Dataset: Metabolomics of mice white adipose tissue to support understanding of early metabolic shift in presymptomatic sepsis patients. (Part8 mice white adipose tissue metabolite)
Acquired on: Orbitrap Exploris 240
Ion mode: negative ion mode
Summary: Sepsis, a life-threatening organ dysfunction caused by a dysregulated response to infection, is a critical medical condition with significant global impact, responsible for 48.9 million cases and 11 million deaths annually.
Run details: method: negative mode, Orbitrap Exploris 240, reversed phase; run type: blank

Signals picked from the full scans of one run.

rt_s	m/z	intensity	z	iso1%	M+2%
619	434.153	2.7e4	-	-	-
619	75.009	2.5e4	-	-	-
619	557.814	2.3e4	-	-	-
619	530.792	4.6e4	-	-	-
619	182.902	3.5e4	-	-	-
619	176.949	3.3e4	-	-	-
619	404.954	2.7e4	-	-	-
620	233.890	3.8e4	-	-	-
620	348.839	3.3e4	-	-	-
620	214.880	2.9e4	-	-	-
620	208.977	2.8e4	-	-	-
621	367.877	2.7e4	-	-	-
621	394.817	2.5e4	-	-	-
621	320.833	3.9e4	-	-	-
621	159.887	3.8e4	-	-	-
621	679.705	2.8e4	-	-	-
621	347.841	2.8e4	-	-	-
621	472.812	2.7e4	-	-	-
622	102.934	7.2e4	-	-	-
622	384.874	3.9e4	-	-	-
622	541.824	3.8e4	-	-	-
622	318.872	3.2e4	-	-	-
622	193.997	2.8e4	-	-	-
622	328.891	2.7e4	-	-	-
622	554.770	2.3e4	-	-	-
623	293.179	2.6e4	-	-	-
623	261.889	2.5e4	-	-	-
623	450.841	3.3e4	-	-	-
623	455.787	2.8e4	-	-	-
623	507.834	2.8e4	-	-	-
624	738.767	5.4e4	-	-	-
624	224.909	5.4e4	-	-	-
624	262.858	3.6e4	-	-	-
624	89.941	3.0e4	-	-	-
624	219.951	1.0e5	-	-	-
624	333.864	3.6e4	-	-	-
624	204.897	3.2e4	-	-	-
624	556.791	2.8e4	-	-	-
625	426.829	4.2e4	-	-	-
625	602.765	3.3e4	-	-	-
625	418.846	3.2e4	-	-	-
626	223.901	1.0e5	-	-	-
626	412.192	8.2e4	-	-	-
626	174.926	5.6e4	-	-	-
626	175.961	5.5e4	-	-	-
626	133.904	3.9e4	-	-	-
626	132.923	3.8e4	-	-	-
626	330.899	3.5e4	-	-	-
626	463.889	3.3e4	-	-	-
626	201.867	3.3e4	-	-	-
627	778.711	3.0e4	-	-	-
627	591.762	2.8e4	-	-	-
627	162.934	3.5e4	-	-	-
627	756.740	3.2e4	-	-	-
627	290.890	3.0e4	-	-	-
627	187.098	3.0e4	-	-	-
627	740.768	2.6e4	-	-	-
628	262.888	3.6e4	-	-	-
628	218.952	3.2e4	-	-	-
628	174.865	3.1e4	-	-	-
628	324.846	3.0e4	-	-	-
628	220.945	2.6e4	-	-	-
628	256.867	4.0e4	-	-	-
628	204.974	3.6e4	-	-	-
628	159.887	3.6e4	-	-	-
628	398.887	3.5e4	-	-	-
628	363.882	3.3e4	-	-	-
628	208.977	3.1e4	-	-	-
628	483.792	3.0e4	-	-	-
628	766.694	2.9e4	-	-	-
628	553.876	2.8e4	-	-	-
628	608.735	2.6e4	-	-	-
629	320.833	3.5e4	-	-	-
629	147.939	3.2e4	-	-	-
629	451.808	2.9e4	-	-	-
629	128.871	2.8e4	-	-	-
629	136.906	2.5e4	-	-	-
630	212.921	6.2e4	-	-	-
630	747.692	5.0e4	-	-	-
630	517.779	3.7e4	-	-	-
630	251.915	3.5e4	-	-	-
630	518.832	2.7e4	-	-	-
630	171.947	4.3e4	-	-	-
630	174.951	4.2e4	-	-	-
630	324.908	4.0e4	-	-	-
630	305.870	4.0e4	-	-	-
630	594.839	3.7e4	-	-	-
630	173.876	3.4e4	-	-	-
630	630.765	2.5e4	-	-	-
631	102.934	8.1e4	-	-	-
631	155.897	4.4e4	-	-	-
631	154.974	3.4e4	-	-	-
631	538.826	3.3e4	-	-	-
631	293.179	3.2e4	-	-	-
631	464.164	2.9e4	-	-	-
631	285.853	2.9e4	-	-	-
631	538.802	2.5e4	-	-	-
632	343.893	4.0e4	-	-	-
632	588.819	3.4e4	-	-	-
632	472.812	2.6e4	-	-	-
632	535.806	2.4e4	-	-	-
632	223.901	1.1e5	-	-	-
632	257.919	4.2e4	-	-	-
632	209.919	3.5e4	-	-	-
632	330.827	3.2e4	-	-	-
632	748.723	3.0e4	-	-	-
633	219.951	1.0e5	-	-	-
633	403.849	3.6e4	-	-	-
633	276.896	3.1e4	-	-	-
633	261.889	2.9e4	-	-	-
634	390.873	4.2e4	-	-	-
634	407.879	3.4e4	-	-	-
634	539.825	3.3e4	-	-	-
634	117.000	2.9e4	-	-	-
634	119.033	2.7e4	-	-	-
634	678.797	2.3e4	-	-	-
634	191.932	4.6e4	-	-	-
634	266.896	3.6e4	-	-	-
634	348.839	3.3e4	-	-	-
635	616.768	3.3e4	-	-	-
635	690.749	3.0e4	-	-	-
635	210.916	2.7e4	-	-	-
635	147.935	2.7e4	-	-	-
636	302.874	3.4e4	-	-	-
636	216.870	3.3e4	-	-	-
636	394.818	3.3e4	-	-	-
636	608.735	3.0e4	-	-	-
636	344.864	3.0e4	-	-	-
636	493.819	2.7e4	-	-	-
636	187.097	2.6e4	-	-	-
636	261.881	2.6e4	-	-	-
636	611.717	2.5e4	-	-	-
636	167.924	2.5e4	-	-	-
636	318.872	2.5e4	-	-	-
637	102.934	6.5e4	-	-	-
637	175.961	5.0e4	-	-	-
637	550.800	3.3e4	-	-	-
637	176.949	2.9e4	-	-	-
637	141.868	2.6e4	-	-	-
638	519.779	3.5e4	-	-	-
638	669.749	3.4e4	-	-	-
638	494.816	3.3e4	-	-	-
638	367.877	2.9e4	-	-	-
638	214.926	2.9e4	-	-	-
638	262.858	2.9e4	-	-	-
638	189.940	2.7e4	-	-	-
638	203.074	2.7e4	-	-	-
638	138.899	2.6e4	-	-	-
638	148.939	2.6e4	-	-	-
638	237.959	2.5e4	-	-	-
639	556.720	3.4e4	-	-	-
639	451.808	3.1e4	-	-	-
639	117.000	2.9e4	-	-	-
639	132.923	2.3e4	-	-	-
640	219.950	1.0e5	-	-	-
640	624.708	5.2e4	-	-	-
640	402.851	2.9e4	-	-	-
640	591.761	2.9e4	-	-	-
640	204.974	2.8e4	-	-	-
640	208.977	2.8e4	-	-	-
640	178.961	2.3e4	-	-	-
641	204.897	3.7e4	-	-	-
642	297.925	4.2e4	-	-	-
642	464.163	3.2e4	-	-	-
642	793.690	3.2e4	-	-	-
642	305.910	2.8e4	-	-	-
642	75.009	2.3e4	-	-	-
642	223.951	5.1e4	-	-	-
642	468.816	4.2e4	-	-	-
642	290.890	2.5e4	-	-	-
643	535.807	3.9e4	-	-	-
643	178.904	3.7e4	-	-	-
643	294.880	3.7e4	-	-	-
643	276.896	3.4e4	-	-	-
643	119.033	3.0e4	-	-	-
643	417.849	2.7e4	-	-	-
643	446.832	2.7e4	-	-	-
644	513.311	1.1e5	1	26	-
644	176.949	3.7e4	-	-	-
644	324.846	3.0e4	-	-	-
644	481.793	2.7e4	-	-	-
644	378.845	2.6e4	-	-	-
644	437.814	2.4e4	-	-	-
644	530.792	4.2e4	-	-	-
644	722.793	2.8e4	-	-	-
644	145.925	2.6e4	-	-	-
645	221.842	3.4e4	-	-	-
646	189.940	2.9e4	-	-	-
646	539.825	2.7e4	-	-	-
646	84.991	2.3e4	-	-	-
646	101.981	4.0e4	-	-	-
646	594.838	3.7e4	-	-	-
646	455.787	3.2e4	-	-	-
646	170.833	3.0e4	-	-	-
646	214.926	2.6e4	-	-	-
646	482.811	2.3e4	-	-	-
647	582.881	3.6e4	-	-	-
647	398.887	3.4e4	-	-	-
647	579.811	2.9e4	-	-	-
647	363.882	2.8e4	-	-	-
647	488.808	2.8e4	-	-	-
648	102.933	7.4e4	-	-	-
648	390.873	4.6e4	-	-	-
648	624.754	4.4e4	-	-	-
648	175.961	3.6e4	-	-	-
648	538.801	3.6e4	-	-	-
648	157.863	3.4e4	-	-	-
648	154.974	2.9e4	-	-	-
648	618.735	2.7e4	-	-	-
648	321.211	1.0e5	-	-	-
648	204.018	5.3e4	-	-	-
648	271.874	4.4e4	-	-	-
648	123.911	2.8e4	-	-	-
649	186.934	4.1e4	-	-	-
649	507.876	3.6e4	-	-	-
649	365.884	3.5e4	-	-	-
649	617.767	2.8e4	-	-	-
649	236.920	2.7e4	-	-	-
649	527.808	2.6e4	-	-	-
649	193.997	3.1e4	-	-	-
649	417.850	2.5e4	-	-	-
650	598.854	4.3e4	-	-	-
650	464.163	3.3e4	-	-	-
650	496.790	3.3e4	-	-	-
650	306.859	2.9e4	-	-	-
650	602.765	2.7e4	-	-	-
650	500.784	2.7e4	-	-	-
650	261.881	2.5e4	-	-	-
651	557.337	6.6e4	-	-	-
651	175.961	5.1e4	-	-	-
651	83.931	3.9e4	-	-	-
651	124.891	3.8e4	-	-	-
651	146.884	3.7e4	-	-	-
651	292.883	3.1e4	-	-	-
651	690.749	3.8e4	-	-	-
651	644.850	3.2e4	-	-	-
651	266.897	3.0e4	-	-	-
651	530.793	2.7e4	-	-	-
652	191.932	4.1e4	-	-	-
652	314.848	3.7e4	-	-	-
652	557.814	3.3e4	-	-	-
652	214.880	3.2e4	-	-	-
652	230.905	2.7e4	-	-	-
652	342.825	2.6e4	-	-	-
653	452.923	4.4e4	-	-	-
653	246.908	3.3e4	-	-	-
653	472.812	2.7e4	-	-	-
653	493.819	2.6e4	-	-	-
653	181.907	4.1e4	-	-	-
653	117.000	3.8e4	-	-	-
653	606.735	2.3e4	-	-	-
654	426.829	4.0e4	-	-	-
654	678.797	3.6e4	-	-	-
654	494.816	3.1e4	-	-	-
654	165.894	3.0e4	-	-	-
654	550.799	2.8e4	-	-	-
654	202.929	2.8e4	-	-	-
655	89.941	3.7e4	-	-	-
655	348.839	3.4e4	-	-	-
655	624.707	3.4e4	-	-	-
655	260.902	3.1e4	-	-	-
655	262.888	2.9e4	-	-	-
655	660.824	5.6e4	-	-	-
655	372.901	4.2e4	-	-	-
655	582.881	3.0e4	-	-	-
656	238.858	3.7e4	-	-	-
656	182.902	3.5e4	-	-	-
656	318.872	3.2e4	-	-	-
656	293.179	3.0e4	-	-	-
656	221.843	2.7e4	-	-	-
657	102.934	7.9e4	-	-	-
657	83.931	4.4e4	-	-	-
657	171.947	3.6e4	-	-	-
657	244.884	3.1e4	-	-	-
657	601.363	4.5e4	-	-	-
657	256.868	3.9e4	-	-	-
657	340.203	3.7e4	-	-	-
657	147.942	3.6e4	-	-	-
657	159.008	2.7e4	-	-	-
658	186.888	5.6e4	-	-	-
658	406.862	4.8e4	-	-	-
658	305.870	3.7e4	-	-	-
659	611.717	4.0e4	-	-	-
659	355.849	3.3e4	-	-	-
659	403.849	2.6e4	-	-	-
659	132.959	2.6e4	-	-	-
659	408.843	2.5e4	-	-	-
659	265.148	4.3e4	-	-	-
659	417.849	3.5e4	-	-	-
659	679.705	3.4e4	-	-	-
659	180.919	3.1e4	-	-	-
659	204.897	3.0e4	-	-	-
660	302.874	3.6e4	-	-	-
660	766.694	3.4e4	-	-	-
660	159.887	3.3e4	-	-	-
660	114.949	3.1e4	-	-	-
660	134.988	3.1e4	-	-	-
660	261.889	3.1e4	-	-	-
660	437.814	3.0e4	-	-	-
660	535.807	2.8e4	-	-	-
661	327.831	4.7e4	-	-	-
661	556.817	4.6e4	-	-	-
661	132.923	3.9e4	-	-	-
661	309.857	3.8e4	-	-	-
661	790.695	3.6e4	-	-	-
661	477.778	3.6e4	-	-	-
661	744.784	3.2e4	-	-	-
661	333.864	2.8e4	-	-	-
661	480.774	2.5e4	-	-	-
661	654.806	5.0e4	-	-	-
661	285.853	3.8e4	-	-	-
661	384.874	3.6e4	-	-	-
661	414.851	3.5e4	-	-	-
661	178.904	3.1e4	-	-	-
662	212.921	5.3e4	-	-	-
662	222.841	3.3e4	-	-	-
662	154.974	3.1e4	-	-	-
662	557.871	3.0e4	-	-	-
662	330.827	2.9e4	-	-	-
662	538.801	2.9e4	-	-	-
662	472.812	2.5e4	-	-	-
663	271.228	4.5e4	-	-	-
663	170.833	3.7e4	-	-	-
663	860.678	2.7e4	-	-	-
664	519.778	3.7e4	-	-	-
664	223.951	3.7e4	-	-	-
664	318.891	3.2e4	-	-	-
664	328.891	2.6e4	-	-	-
665	518.831	4.4e4	-	-	-
665	624.755	4.1e4	-	-	-
665	237.959	3.2e4	-	-	-
665	246.908	3.4e4	-	-	-
665	189.940	2.8e4	-	-	-
665	290.890	2.7e4	-	-	-
665	404.954	2.6e4	-	-	-
666	544.819	4.6e4	-	-	-
666	517.779	4.0e4	-	-	-
666	347.841	3.6e4	-	-	-
666	260.902	3.5e4	-	-	-
667	312.837	5.0e4	-	-	-
667	171.947	3.9e4	-	-	-
667	259.872	3.4e4	-	-	-
667	174.951	3.3e4	-	-	-
667	159.947	3.3e4	-	-	-
667	146.899	3.3e4	-	-	-
667	515.823	4.4e4	-	-	-
667	365.884	4.4e4	-	-	-
667	262.858	3.5e4	-	-	-
667	530.792	3.5e4	-	-	-
667	407.879	3.3e4	-	-	-
667	263.866	3.3e4	-	-	-
667	550.800	2.8e4	-	-	-
667	201.867	2.7e4	-	-	-
667	426.104	2.6e4	-	-	-
667	186.114	2.4e4	-	-	-
668	556.720	3.9e4	-	-	-
668	131.944	3.1e4	-	-	-
668	403.849	2.8e4	-	-	-
669	231.871	4.6e4	-	-	-
669	455.787	3.2e4	-	-	-
669	182.902	3.7e4	-	-	-
669	176.949	3.5e4	-	-	-
669	306.908	3.4e4	-	-	-
669	641.777	3.1e4	-	-	-
670	266.897	2.8e4	-	-	-
671	102.934	8.3e4	-	-	-
671	541.824	4.0e4	-	-	-
671	101.981	3.5e4	-	-	-
671	606.788	3.1e4	-	-	-
671	187.098	3.1e4	-	-	-
671	402.851	2.8e4	-	-	-
671	123.911	2.6e4	-	-	-
671	575.975	2.5e4	-	-	-
671	535.807	2.4e4	-	-	-
671	617.768	3.7e4	-	-	-
671	538.826	3.5e4	-	-	-
671	166.994	3.2e4	-	-	-
671	561.865	2.8e4	-	-	-
672	327.906	3.7e4	-	-	-
672	756.740	3.7e4	-	-	-
672	256.921	2.9e4	-	-	-
673	488.779	3.3e4	-	-	-
673	75.009	3.2e4	-	-	-
673	238.858	3.2e4	-	-	-
673	318.872	3.2e4	-	-	-
673	221.842	2.7e4	-	-	-
673	171.947	3.0e4	-	-	-
673	591.762	2.9e4	-	-	-
674	380.922	4.6e4	-	-	-
674	766.695	2.4e4	-	-	-
674	189.940	3.0e4	-	-	-
674	180.919	2.8e4	-	-	-
674	227.887	2.7e4	-	-	-
674	337.876	2.7e4	-	-	-
676	672.780	4.3e4	-	-	-
676	365.884	2.6e4	-	-	-
676	212.911	1.1e5	-	-	-
676	241.914	6.5e4	-	-	-
676	293.178	3.4e4	-	-	-
676	418.846	3.1e4	-	-	-
